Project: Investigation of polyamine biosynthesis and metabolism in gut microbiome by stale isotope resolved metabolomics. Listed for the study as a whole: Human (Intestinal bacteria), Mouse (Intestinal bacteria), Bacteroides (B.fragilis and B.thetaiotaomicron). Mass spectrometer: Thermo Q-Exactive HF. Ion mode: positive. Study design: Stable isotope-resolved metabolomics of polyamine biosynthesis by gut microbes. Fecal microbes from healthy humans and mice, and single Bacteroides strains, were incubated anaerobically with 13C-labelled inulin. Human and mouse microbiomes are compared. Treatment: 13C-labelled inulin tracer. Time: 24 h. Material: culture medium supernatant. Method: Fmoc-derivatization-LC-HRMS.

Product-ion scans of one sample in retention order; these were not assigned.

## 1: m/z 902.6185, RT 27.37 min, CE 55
strong (>30%): 156.450 156.463 210.743 221.323 372.793 439.109 786.957

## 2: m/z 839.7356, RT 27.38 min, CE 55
strong (>30%): 103.797 124.060 167.288 328.650 737.661

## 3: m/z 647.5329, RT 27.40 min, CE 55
strong (>30%): 143.053 248.260 356.836 373.271 576.890 622.305

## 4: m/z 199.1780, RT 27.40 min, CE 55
strong (>30%): 59.298 66.427 68.119 89.746 98.664 168.350

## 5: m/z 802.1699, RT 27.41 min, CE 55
strong (>30%): 160.095 165.006 179.191 227.143 342.338 377.164 465.517 500.911 618.176 666.109

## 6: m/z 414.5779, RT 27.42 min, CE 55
strong (>30%): 60.581 73.186 88.929 89.382 109.086 112.622 144.573 151.243 176.001 176.543

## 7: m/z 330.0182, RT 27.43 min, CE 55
strong (>30%): 67.623 68.555 75.928 129.044 134.382 150.267 162.401 261.418

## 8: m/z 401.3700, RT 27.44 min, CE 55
strong (>30%): 50.353 50.483 52.381 54.395 56.805 57.700 58.564 72.357 88.760 224.293 238.994 242.459 253.496

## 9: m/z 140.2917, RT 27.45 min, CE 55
strong (>30%): 50.607 81.377 109.339 121.787 125.882

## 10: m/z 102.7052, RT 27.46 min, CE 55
strong (>30%): 58.982 76.802 84.057 99.587

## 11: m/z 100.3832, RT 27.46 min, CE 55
strong (>30%): 52.910 54.984 64.039 64.899 64.961 64.979 69.053 71.030 75.030 77.917 83.982 84.029 88.069 91.068

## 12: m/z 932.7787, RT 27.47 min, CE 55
strong (>30%): 137.955 176.159 256.189 281.855 907.989

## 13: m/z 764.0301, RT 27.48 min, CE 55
strong (>30%): 61.979 62.919 98.988 155.820 213.124 233.850 315.660

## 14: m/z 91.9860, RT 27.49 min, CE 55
strong (>30%): 50.442 70.632 75.483

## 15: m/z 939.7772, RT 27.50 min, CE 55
strong (>30%): 86.162 88.332 108.015 164.527 403.606 443.749 824.534

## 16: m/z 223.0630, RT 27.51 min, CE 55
strong (>30%): 50.941 60.046 62.066 91.949 91.985 162.132 164.197 169.915

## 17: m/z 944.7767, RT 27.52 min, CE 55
strong (>30%): 78.094 80.979 270.798 742.854

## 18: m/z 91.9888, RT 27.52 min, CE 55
strong (>30%): 51.163 66.420 69.230 80.996 86.235

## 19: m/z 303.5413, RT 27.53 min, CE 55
strong (>30%): 85.415 114.272 187.936 215.306 232.528 254.033

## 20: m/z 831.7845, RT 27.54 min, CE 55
strong (>30%): 183.170 268.019 302.791 384.245 503.892

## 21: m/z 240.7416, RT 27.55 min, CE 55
strong (>30%): 51.189 52.986 59.482 63.338 68.120 95.079 166.417

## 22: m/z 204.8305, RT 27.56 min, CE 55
strong (>30%): 67.760 68.452 68.591 71.470 76.481 83.081 155.108 155.168

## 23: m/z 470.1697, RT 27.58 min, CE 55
strong (>30%): 65.958 87.048 90.905 193.987 385.183 417.452

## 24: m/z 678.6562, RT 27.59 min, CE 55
strong (>30%): 53.306 54.903 63.451 155.488 171.670 232.954 322.432 525.595

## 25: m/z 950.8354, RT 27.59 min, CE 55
strong (>30%): 68.617 74.274 82.749 86.358 89.395 117.703 129.878 139.279 185.611

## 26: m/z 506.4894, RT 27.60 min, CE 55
strong (>30%): 58.037 74.949 89.089 215.781 325.994

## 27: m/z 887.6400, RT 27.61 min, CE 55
strong (>30%): 79.078 188.163 379.119 442.470

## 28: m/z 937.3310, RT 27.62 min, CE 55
strong (>30%): 98.951 113.986 211.092 311.303 388.130

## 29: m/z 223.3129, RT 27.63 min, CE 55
strong (>30%): 70.674 86.751 105.626 117.807 121.816 181.351

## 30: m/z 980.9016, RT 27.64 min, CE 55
strong (>30%): 69.306 75.832 84.729 91.999 160.254 180.760 259.303 262.645 273.465 614.658

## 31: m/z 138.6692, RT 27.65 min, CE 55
strong (>30%): 71.013 89.966 118.018 133.108

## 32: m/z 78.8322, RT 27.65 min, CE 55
strong (>30%): 58.816 61.126

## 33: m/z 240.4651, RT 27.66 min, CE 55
strong (>30%): 63.322 74.895 117.676 192.922

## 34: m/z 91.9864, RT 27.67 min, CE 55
strong (>30%): 73.804 88.759

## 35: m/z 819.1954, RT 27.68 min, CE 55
strong (>30%): 115.052 455.534 554.238 569.974

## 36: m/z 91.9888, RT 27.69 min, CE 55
strong (>30%): 54.829 63.317

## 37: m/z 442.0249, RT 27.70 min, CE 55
strong (>30%): 85.034 128.967 227.077 270.212

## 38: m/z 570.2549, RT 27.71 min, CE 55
strong (>30%): 52.126 96.161 109.213 135.255 159.403 269.574 291.272 302.104 494.363

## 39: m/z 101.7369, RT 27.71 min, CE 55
strong (>30%): 50.077 54.218 55.614 59.205 59.701 69.668 71.329 83.942 97.929

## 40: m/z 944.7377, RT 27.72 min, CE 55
strong (>30%): 65.913 75.099 392.284 642.787 783.787

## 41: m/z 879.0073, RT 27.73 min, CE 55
strong (>30%): 69.077 73.890 129.891 252.299 390.700 852.157

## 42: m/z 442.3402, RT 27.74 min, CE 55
strong (>30%): 53.304 54.366 54.733 58.326 63.972 144.423 425.375

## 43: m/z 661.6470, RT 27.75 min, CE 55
strong (>30%): 56.993 90.861 204.245 237.841 337.046 389.976 568.068

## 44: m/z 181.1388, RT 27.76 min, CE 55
strong (>30%): 50.579 50.816 64.140 140.589

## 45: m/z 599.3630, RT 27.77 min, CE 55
strong (>30%): 53.303 54.782 62.769 85.632 100.654 118.467 139.307 151.129 156.958 191.314 283.614 434.827

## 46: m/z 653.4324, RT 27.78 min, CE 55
strong (>30%): 55.872 73.581 137.555 375.913

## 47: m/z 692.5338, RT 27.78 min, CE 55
strong (>30%): 312.006 331.282 355.940 426.899

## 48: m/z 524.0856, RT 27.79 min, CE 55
strong (>30%): 90.042 137.047 218.028 243.753

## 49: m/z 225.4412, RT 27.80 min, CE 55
strong (>30%): 55.032 60.183 64.091 65.019 69.732 101.823

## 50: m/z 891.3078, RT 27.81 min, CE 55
strong (>30%): 62.504 62.734 71.656 93.848 112.695 115.461 179.483 179.583 265.141 446.291

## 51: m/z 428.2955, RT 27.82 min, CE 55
strong (>30%): 50.380 50.412 56.154 107.418 142.867 189.517 247.576 313.218 359.661

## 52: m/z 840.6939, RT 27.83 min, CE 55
strong (>30%): 77.811 91.988 95.700 123.385 158.713 417.914 695.391

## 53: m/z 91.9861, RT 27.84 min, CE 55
strong (>30%): 61.483 62.090 67.647 69.617 71.144 77.440 79.784

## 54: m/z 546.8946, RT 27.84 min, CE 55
strong (>30%): 53.984 55.628 57.371 60.237 81.891 82.139 97.583 101.555 129.630 183.645 336.502 342.002

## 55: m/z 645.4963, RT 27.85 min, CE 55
strong (>30%): 51.938 81.919 225.034 225.888 293.906 305.052 636.770

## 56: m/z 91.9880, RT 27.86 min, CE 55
strong (>30%): 52.951 75.995 83.906

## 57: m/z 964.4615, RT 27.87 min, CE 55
strong (>30%): 232.230 250.977 654.586 798.231

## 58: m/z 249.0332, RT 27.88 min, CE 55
strong (>30%): 61.309 70.816 80.058 91.677 124.426 130.915

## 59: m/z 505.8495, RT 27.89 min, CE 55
strong (>30%): 61.808 69.350 81.339 94.863 121.807

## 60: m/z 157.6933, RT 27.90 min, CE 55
strong (>30%): 53.585 57.272 63.697 64.900 67.962 73.184 93.843 94.935 99.740 101.657

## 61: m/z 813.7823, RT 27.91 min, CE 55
strong (>30%): 80.913 96.984 121.953 254.163

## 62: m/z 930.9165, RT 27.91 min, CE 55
strong (>30%): 84.937 87.890 229.051 344.719 417.135 511.552 614.687 741.726

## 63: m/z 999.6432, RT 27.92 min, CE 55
strong (>30%): 349.805 481.795 486.481 571.146 795.208
